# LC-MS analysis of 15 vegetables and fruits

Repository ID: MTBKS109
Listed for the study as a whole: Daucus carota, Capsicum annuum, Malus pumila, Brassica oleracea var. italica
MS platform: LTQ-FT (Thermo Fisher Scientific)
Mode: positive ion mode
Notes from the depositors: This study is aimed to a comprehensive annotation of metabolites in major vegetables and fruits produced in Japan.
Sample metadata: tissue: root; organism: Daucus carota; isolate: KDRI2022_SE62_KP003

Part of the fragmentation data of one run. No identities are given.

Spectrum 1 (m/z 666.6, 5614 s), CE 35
very strong (50-100%)	649.5
strong (20-50%)	281.2 337.3 388.9 477.4 618.2
medium (5-20%)	421.4 535.7 579.5 607.6 623.3 626.1 631.5 650.3

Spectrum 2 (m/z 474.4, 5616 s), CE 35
very strong (50-100%)	456.4
medium (5-20%)	236.1

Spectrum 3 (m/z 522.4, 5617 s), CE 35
very strong (50-100%)	505.4
strong (20-50%)	184.0
medium (5-20%)	185.1 504.6

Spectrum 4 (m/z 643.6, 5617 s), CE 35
very strong (50-100%)	625.3
strong (20-50%)	580.3 601.9 626.0
medium (5-20%)	335.5 381.3 401.8 415.1 513.0 536.0 576.2 593.5 607.0 608.4

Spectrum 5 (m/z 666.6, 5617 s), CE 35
very strong (50-100%)	649.4
medium (5-20%)	309.1 338.2 358.9 374.6 379.1 389.5 429.1 505.2 567.6 609.4 610.0 621.3 650.6

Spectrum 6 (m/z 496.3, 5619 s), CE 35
very strong (50-100%)	478.3
strong (20-50%)	183.9
medium (5-20%)	409.4

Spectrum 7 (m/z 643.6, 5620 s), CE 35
very strong (50-100%)	309.1 626.4 627.3
strong (20-50%)	323.3 549.9 573.5 601.7 608.4 613.7
medium (5-20%)	241.5 371.1 455.5 510.3 580.8

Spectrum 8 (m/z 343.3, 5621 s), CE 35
very strong (50-100%)	325.2
medium (5-20%)	307.2
weak (0-5%)	121.1 122.9 138.6 175.1 211.1 240.3 247.3 249.0 273.2 301.3 315.4

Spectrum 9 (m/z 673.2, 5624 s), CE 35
very strong (50-100%)	637.3 654.5 655.2
strong (20-50%)	315.2 357.4 501.2 527.4 612.8 623.0 625.5
medium (5-20%)	273.0 375.2 418.7 583.3

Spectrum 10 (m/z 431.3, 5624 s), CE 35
very strong (50-100%)	413.3
strong (20-50%)	138.9 156.9 277.2 335.2 395.2
medium (5-20%)	239.0 241.2 259.2 263.4 333.2 357.0 377.2 412.6

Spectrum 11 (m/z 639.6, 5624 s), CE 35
very strong (50-100%)	389.2 621.4
strong (20-50%)	371.1 406.4 611.5
medium (5-20%)	359.3 369.3 387.0 407.2 535.2 562.8 565.3 598.0 603.6

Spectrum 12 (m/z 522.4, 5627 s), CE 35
very strong (50-100%)	504.4
strong (20-50%)	184.0
